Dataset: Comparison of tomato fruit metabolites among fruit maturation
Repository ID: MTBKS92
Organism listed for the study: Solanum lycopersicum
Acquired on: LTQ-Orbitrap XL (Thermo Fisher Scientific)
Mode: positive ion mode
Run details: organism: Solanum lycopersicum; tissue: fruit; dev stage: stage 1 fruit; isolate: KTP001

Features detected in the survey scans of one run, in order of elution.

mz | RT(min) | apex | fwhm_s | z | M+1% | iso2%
158.003 | 0.51 | 5.0e5 | 30 | - | - | -
102.091 | 0.57 | 1.0e6 | 19 | - | - | -
111.010 | 0.70 | 4.5e6 | 5 | - | - | -
110.009 | 0.72 | 3.9e7 | 5 | 1 | 13 | 13
151.035 | 0.72 | 2.4e7 | 7 | 1 | 14 | 15
223.989 | 0.72 | 1.2e7 | 5 | 1 | 26 | 29
156.014 | 0.72 | 5.2e6 | 6 | 1 | 4 | 16
125.986 | 0.72 | 4.9e6 | 6 | 1 | 5 | -
182.962 | 0.72 | 2.6e6 | 5 | 1 | 3 | 25
114.988 | 0.72 | 2.2e6 | 6 | 1 | 14 | 15
239.967 | 0.72 | 2.2e6 | 5 | 1 | 13 | 11
129.040 | 0.72 | 2.2e6 | 6 | 1 | 4 | 13
242.000 | 0.72 | 2.1e6 | 5 | 1 | 27 | 29
265.016 | 0.72 | 1.8e6 | 5 | 1 | 27 | 29
200.973 | 0.72 | 1.6e6 | 5 | - | - | -
167.013 | 0.72 | 1.6e6 | 6 | 1 | 4 | -
198.940 | 0.72 | 1.4e6 | 5 | - | - | -
132.998 | 0.72 | 1.3e6 | 6 | 1 | 14 | 12
243.020 | 0.72 | 1.1e6 | 5 | - | - | -
268.948 | 0.72 | 1.1e6 | 5 | - | - | -
382.928 | 0.72 | 9.5e5 | 5 | - | - | -
105.003 | 0.72 | 9.3e5 | 6 | - | - | -
157.015 | 0.72 | 7.4e5 | 5 | 1 | 12 | -
171.067 | 0.72 | 7.1e5 | 5 | - | - | -
284.047 | 0.72 | 6.4e5 | 5 | 1 | 25 | 21
171.992 | 0.72 | 6.3e5 | 5 | - | - | -
410.923 | 0.72 | 6.2e5 | 5 | 1 | 35 | -
183.963 | 0.72 | 5.5e5 | 5 | - | - | -
384.926 | 0.72 | 5.2e5 | 5 | - | - | -
129.020 | 0.72 | 5.1e5 | 6 | - | - | -
147.050 | 0.72 | 4.7e5 | 6 | - | - | -
423.955 | 0.72 | 4.6e5 | 5 | - | - | -
201.974 | 0.72 | 4.6e5 | 5 | - | - | -
123.040 | 0.72 | 4.5e5 | 6 | - | - | -
383.929 | 0.72 | 4.4e5 | 5 | - | - | -
175.045 | 0.72 | 4.4e5 | 7 | 1 | 12 | -
202.971 | 0.72 | 4.4e5 | 5 | - | - | -
269.949 | 0.72 | 4.0e5 | 5 | - | - | -
169.046 | 0.72 | 4.0e5 | 6 | - | - | -
312.920 | 0.72 | 3.8e5 | 5 | - | - | -
270.945 | 0.72 | 3.7e5 | 5 | 1 | 30 | -
130.965 | 0.72 | 3.5e5 | 6 | - | - | -
130.040 | 0.72 | 3.4e5 | 5 | - | - | -
337.969 | 0.72 | 3.3e5 | 5 | - | - | -
244.021 | 0.72 | 3.3e5 | 5 | - | - | -
216.951 | 0.72 | 3.2e5 | 5 | - | - | -
122.537 | 0.72 | 2.6e5 | 6 | - | - | -
218.984 | 0.72 | 2.6e5 | 5 | - | - | -
245.017 | 0.72 | 2.5e5 | 5 | - | - | -
151.035 | 0.74 | 2.6e7 | 6 | 1 | 13 | 14
170.066 | 0.74 | 5.0e6 | 5 | 1 | 8 | 14
128.019 | 0.74 | 3.8e6 | 5 | 1 | 4 | 15
199.293 | 0.74 | 2.6e5 | 6 | - | - | -
147.113 | 0.76 | 4.0e6 | 5 | - | - | -
146.165 | 0.76 | 2.7e6 | 6 | 1 | 7 | -
130.086 | 0.76 | 1.7e6 | 5 | - | - | -
156.077 | 0.76 | 7.4e5 | 5 | - | - | -
129.139 | 0.76 | 3.3e5 | 9 | - | - | -
203.223 | 0.79 | 9.2e5 | 5 | - | - | -
206.886 | 0.81 | 3.2e6 | 5 | - | - | -
114.893 | 0.81 | 1.0e6 | 4 | - | - | -
273.136 | 0.81 | 2.6e5 | 7 | - | - | -
222.988 | 0.83 | 5.5e6 | 5 | - | - | -
256.982 | 0.83 | 5.2e6 | 5 | - | - | -
208.973 | 0.83 | 1.2e6 | 5 | - | - | -
209.957 | 0.83 | 9.7e5 | 5 | - | - | -
189.160 | 0.83 | 7.5e5 | 5 | - | - | -
130.050 | 0.83 | 7.0e5 | 5 | - | - | -
164.074 | 0.83 | 5.6e5 | 9 | - | - | -
431.937 | 0.83 | 2.8e5 | 7 | - | - | -
147.076 | 0.85 | 5.9e6 | 4 | - | - | -
185.032 | 0.85 | 5.2e6 | 5 | 1 | 5 | 6
167.022 | 0.85 | 2.0e6 | 5 | - | - | -
175.119 | 0.85 | 1.9e6 | 6 | 1 | 8 | -
296.066 | 0.85 | 1.4e6 | 5 | - | - | -
171.017 | 0.85 | 6.0e5 | 5 | - | - | -
168.006 | 0.85 | 4.5e5 | 5 | - | - | -
175.144 | 0.85 | 2.7e5 | 7 | - | - | -
104.071 | 0.87 | 5.9e7 | 6 | 1 | 4 | -
219.027 | 0.87 | 2.0e7 | 5 | 1 | 7 | 7
104.107 | 0.87 | 1.9e7 | 4 | 1 | 5 | -
142.027 | 0.87 | 6.4e5 | 5 | - | - | -
203.053 | 0.87 | 3.4e5 | 5 | - | - | -
282.087 | 0.87 | 3.0e5 | 5 | - | - | -
104.071 | 0.90 | 4.3e7 | 6 | 1 | 6 | 1
381.079 | 0.90 | 1.1e7 | 6 | 1 | 13 | 8
104.107 | 0.90 | 1.1e7 | 8 | 1 | 9 | -
446.187 | 0.90 | 4.5e5 | 4 | - | - | -
118.085 | 0.90 | 3.3e5 | 8 | - | - | -
266.123 | 0.90 | 3.2e5 | 6 | - | - | -
293.063 | 0.90 | 2.5e5 | 4 | - | - | -
258.110 | 0.92 | 9.4e5 | 12 | 1 | 8 | -
116.071 | 0.92 | 8.6e5 | 6 | - | - | -
131.118 | 0.92 | 4.1e5 | 5 | - | - | -
543.132 | 0.92 | 3.4e5 | 6 | 1 | 24 | -
286.092 | 0.92 | 2.6e5 | 4 | - | - | -
138.055 | 0.94 | 2.0e7 | 5 | - | - | -
308.091 | 0.94 | 4.8e6 | 4 | 1 | 11 | 4
148.060 | 0.94 | 2.5e6 | 6 | 1 | 6 | 44
134.045 | 0.94 | 1.7e6 | 6 | - | - | -
